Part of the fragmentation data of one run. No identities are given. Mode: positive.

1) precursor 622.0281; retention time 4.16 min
- ++++ above 70% of base peak: 622.0245
- ++ 10-30%: 281.1306, 312.0098, 456.0001, 457.9838, 488.8519, 500.9525, 540.0089, 540.0436
- + below 10%: 223.0626, 224.9949, 268.9203, 382.9932, 392.7613, 414.9604, 443.9179, 448.9295, 452.8307, 467.1879, 491.7802, 527.0573, 561.0862

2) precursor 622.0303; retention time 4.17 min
- ++++ above 70% of base peak: 622.0283
- +++ 30-70%: 540.0132
- ++ 10-30%: 269.9408, 395.0495, 404.1087
- + below 10%: 235.2791, 276.8974, 287.2156, 299.8893, 300.0746, 303.0198, 331.9477, 342.0154, 355.0443, 358.9119, 411.0696, 411.9782, 415.9844, 422.8815, 441.1125, 462.4683, 501.0104

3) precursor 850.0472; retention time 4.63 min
- ++++ above 70% of base peak: 808.0016
- ++ 10-30%: 320.9607, 539.0741, 808.9942
- + below 10%: 335.1469, 416.8644, 418.1813, 450.0255, 472.2560, 475.9963, 575.9071, 586.8624, 588.0607, 601.8925, 612.0096, 636.8066, 655.9728, 667.9564, 693.9545, 694.9778, 716.3393, 810.0040

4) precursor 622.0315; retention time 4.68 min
- ++++ above 70% of base peak: 622.0284
- ++ 10-30%: 539.9886
- + below 10%: 185.9470, 216.0282, 245.9527, 251.9419, 256.1328, 263.1703, 275.0855, 317.9723, 334.1048, 351.9624, 365.2005, 373.9584, 395.8583, 404.7432, 428.8251, 433.9765, 455.9785, 478.0041, 526.9062, 541.0023

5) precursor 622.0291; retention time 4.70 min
- ++++ above 70% of base peak: 622.0344
- +++ 30-70%: 540.0064
- ++ 10-30%: 330.7693, 379.9574, 505.7976
- + below 10%: 250.8779, 277.2129, 304.0327, 337.1079, 346.9902, 373.9711, 378.9582, 391.8893, 407.8705, 415.9761, 461.8583, 464.8056, 494.8027, 523.0373, 549.1296, 558.0225, 601.0656

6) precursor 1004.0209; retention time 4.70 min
- ++++ above 70% of base peak: 943.9921
- ++ 10-30%: 429.9911, 478.9240, 546.7861, 687.9830
- + below 10%: 224.1693, 428.7624, 491.0773, 501.2878, 541.8881, 564.8715, 724.6417, 764.8763, 765.6310, 832.6198, 840.9973, 868.0899, 922.0020, 944.9944, 958.1115, 959.9968, 996.9355

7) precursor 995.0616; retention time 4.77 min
- ++++ above 70% of base peak: 922.0017
- ++ 10-30%: 276.7905, 336.0072, 430.8349, 519.2134, 526.7894, 545.1191, 576.9559, 583.5011, 586.3380, 629.3643, 655.9760, 684.1804, 689.8611, 760.9551, 790.0511, 808.6924, 879.0096, 913.9872, 923.0279, 924.0489, 977.9681

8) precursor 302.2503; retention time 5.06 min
- ++++ above 70% of base peak: 204.1743
- ++ 10-30%: 247.0980, 302.2508
- + below 10%: 201.1276, 205.9574, 285.1314

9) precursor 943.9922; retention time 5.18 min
- ++++ above 70% of base peak: 943.9947
- + below 10%: 352.0045, 357.2029, 426.2310, 436.9936, 467.3770, 562.7526, 568.9797, 630.7609, 637.3780, 674.7498, 682.6437, 700.9415, 711.2803, 728.9924, 774.8416, 784.8245, 789.0421, 795.8207, 810.9565, 842.3947, 871.9668

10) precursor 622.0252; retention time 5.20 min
- ++++ above 70% of base peak: 622.0280
- ++ 10-30%: 477.9817, 540.0193
- + below 10%: 222.0786, 289.9351, 298.8820, 310.9958, 343.8922, 345.0507, 395.3469, 395.9544, 410.3786, 438.8611, 456.0644, 475.9938, 501.7954, 505.1156, 533.9756, 535.1443, 539.9987, 558.0098, 573.0021

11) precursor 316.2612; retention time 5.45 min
- ++++ above 70% of base peak: 218.1891
- +++ 30-70%: 316.2643
- ++ 10-30%: 205.9450, 213.1322, 219.1931, 230.1414, 246.2221, 247.2349, 268.9406, 273.2329, 280.2634, 306.2133
- + below 10%: 198.2259, 219.0727, 275.1147

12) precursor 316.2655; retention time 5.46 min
- ++++ above 70% of base peak: 218.1895, 316.2619
- +++ 30-70%: 158.8105
- ++ 10-30%: 205.2147, 210.0404, 212.9848, 219.1914, 236.8769, 244.7817, 247.2135
- + below 10%: 210.9554, 300.7213, 314.3355

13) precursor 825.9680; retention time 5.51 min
- ++++ above 70% of base peak: 825.9670
- ++ 10-30%: 285.9696, 294.9012, 362.1687, 390.8936, 494.8415, 521.0596, 564.4017, 565.7093, 570.7417, 573.8015, 575.0341, 617.3210, 621.0753, 621.8107, 622.9322, 633.3591, 649.0236, 693.9849, 822.0343
- + below 10%: 569.5464, 653.3000

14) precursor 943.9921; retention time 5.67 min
- ++++ above 70% of base peak: 943.9913
- ++ 10-30%: 682.6456
- + below 10%: 272.8451, 289.1723, 455.1259, 472.8198, 490.9653, 549.0295, 668.0389, 671.6115, 682.0619, 721.0718, 760.9572, 762.8922, 766.8608, 768.7106, 771.4217, 798.4557, 818.9470, 820.9109, 822.9434, 902.0092

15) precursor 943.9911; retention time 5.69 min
- ++++ above 70% of base peak: 943.9924
- ++ 10-30%: 215.0564, 300.2833, 451.4810, 468.7767, 480.4852, 570.8024, 626.0690, 862.9384
- + below 10%: 215.1390, 274.9578, 438.8255, 470.0243, 621.4968, 655.9540, 682.6170, 748.6405, 792.3777, 818.9370, 835.1287, 907.3405, 922.0132

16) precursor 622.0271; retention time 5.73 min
- ++++ above 70% of base peak: 622.0273
- +++ 30-70%: 540.0056
- ++ 10-30%: 222.9405, 240.1003, 348.9556, 406.9501, 469.0081, 475.9987, 477.9947, 486.0124, 496.4529, 541.0001, 560.9678
- + below 10%: 270.0033, 272.9396, 333.1282, 342.9738, 355.2079, 411.1003, 425.8965, 500.8273, 537.0189

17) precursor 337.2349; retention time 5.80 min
- ++++ above 70% of base peak: 337.2341
- ++ 10-30%: 184.9374, 195.9116, 197.0106, 217.0375, 238.9209, 256.2635, 271.1338, 321.1966
- + below 10%: 220.8501, 221.0682, 257.1057, 319.0944

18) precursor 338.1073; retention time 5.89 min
- ++++ above 70% of base peak: 256.2645, 273.0285, 277.2093, 321.2119
- +++ 30-70%: 211.0984, 243.0400, 318.0248, 336.2585
- ++ 10-30%: 279.0358

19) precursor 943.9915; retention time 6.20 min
- ++++ above 70% of base peak: 943.9917
- ++ 10-30%: 213.9977, 244.1285, 265.2508, 308.2247, 337.0850, 527.8094, 602.7901, 646.1249, 668.9814, 681.1353, 682.6280, 738.5889, 757.8914, 763.8604, 771.1224, 842.7902, 859.0181, 889.0897, 890.0035, 905.3748
- + below 10%: 443.3854

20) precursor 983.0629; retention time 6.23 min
- ++++ above 70% of base peak: 922.0060
- +++ 30-70%: 923.0092
- ++ 10-30%: 924.0184
- + below 10%: 192.1863, 504.1312, 516.0856, 570.7118, 576.6282, 580.9989, 597.9392, 707.0507, 740.6608, 749.7318, 769.0269, 788.9969, 811.0638, 830.3733, 851.9857, 894.1500, 922.1260, 922.1954, 980.0822

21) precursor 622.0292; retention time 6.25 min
- ++++ above 70% of base peak: 622.0234
- ++ 10-30%: 475.9861, 540.0173, 558.0101
- + below 10%: 243.9456, 262.7950, 331.9496, 367.8117, 368.9393, 391.9792, 414.8329, 426.9983, 428.9177, 447.1165, 448.9542, 458.8867, 472.9970, 486.6972, 505.3846, 519.2418, 543.9269, 576.9768

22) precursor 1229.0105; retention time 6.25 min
- ++++ above 70% of base peak: 1229.0111
- ++ 10-30%: 351.2828, 357.3423, 369.2781, 385.1056, 560.1566, 720.8463, 766.6192, 820.1986, 856.8627, 874.2828, 951.9745, 983.0132, 988.0820, 1096.9589, 1102.9657, 1148.0721, 1189.4723, 1227.1670
- + below 10%: 558.3045, 1037.8778, 1179.8207

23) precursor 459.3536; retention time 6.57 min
- ++++ above 70% of base peak: 459.3509
- ++ 10-30%: 237.1636, 267.9603, 333.8872, 345.1663, 389.2132
- + below 10%: 241.0338, 254.0819, 277.1393, 282.8464, 285.9510, 289.0834, 291.7607, 339.0193, 340.0131, 401.3478

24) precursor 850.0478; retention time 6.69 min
- ++++ above 70% of base peak: 808.0019
- +++ 30-70%: 809.0010
- ++ 10-30%: 343.1873
- + below 10%: 195.1755, 321.9125, 365.0832, 397.0382, 426.8500, 464.7215, 498.7689, 507.0475, 508.8357, 565.1616, 575.1489, 585.6718, 609.4023, 611.0142, 629.7801, 636.7700, 647.8038, 655.9793, 661.9422

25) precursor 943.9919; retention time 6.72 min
- ++++ above 70% of base peak: 943.9854
- +++ 30-70%: 682.6311
- ++ 10-30%: 227.1772, 264.1831, 372.6884, 433.7447, 511.1050, 552.8135, 626.6539, 639.2357, 664.6346, 690.7246, 702.8853, 714.1613, 717.8912, 723.5051, 731.3908, 735.0232, 747.8242, 752.3378, 794.3582, 889.9424

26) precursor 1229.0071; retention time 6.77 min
- ++++ above 70% of base peak: 1229.0079
- ++ 10-30%: 183.0258, 204.0579, 348.1935, 494.3539, 591.3478, 592.9025, 611.0895, 611.5374, 623.0079, 695.0869, 702.5513, 715.8162, 863.3524, 892.5587, 1157.3965, 1173.0392
- + below 10%: 1117.1935, 1131.6466, 1161.1807, 1184.2289, 1218.2096

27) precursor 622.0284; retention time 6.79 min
- ++++ above 70% of base peak: 622.0233
- ++ 10-30%: 336.1232, 406.2855, 453.8718, 484.7511, 540.0071
- + below 10%: 217.1155, 276.9354, 312.9679, 323.0543, 399.7226, 407.0561, 454.3611, 476.2160, 495.1593, 496.5937, 499.7554, 553.0240, 558.0003, 617.2280

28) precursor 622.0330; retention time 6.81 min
- ++++ above 70% of base peak: 622.0249
- ++ 10-30%: 170.9655, 282.8469, 309.2019, 315.0570, 369.2414, 374.0211, 390.9360, 392.3082, 442.7328, 474.8326, 477.9895, 530.9707, 539.9990, 541.0154, 558.8165, 602.4181, 620.4224
- + below 10%: 368.9071, 387.8238, 388.1457, 587.3737

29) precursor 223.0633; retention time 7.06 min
- ++++ above 70% of base peak: 181.0543, 217.9671

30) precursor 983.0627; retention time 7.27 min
- ++++ above 70% of base peak: 922.0060
- ++ 10-30%: 194.8744, 261.0594, 314.1639, 923.0035
- + below 10%: 205.1625, 225.0414, 313.2370, 329.1894, 446.9561, 490.8947, 587.2937, 627.1214, 639.5044, 709.6190, 723.3210, 763.8217, 777.9857, 795.3089, 824.8079, 868.4446, 943.9915

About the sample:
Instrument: maXis
Study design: Fungus garden samples from the ant Trachymyrmex septentrionalis were collected at several sites and extracted for untargeted LC-MS/MS. The data serve as a test set for the Network Annotation Propagation tool, with no experimental comparison.
Sample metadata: method: C18 reversed phase, ESI, maXis Q-TOF; run type: blank
Study: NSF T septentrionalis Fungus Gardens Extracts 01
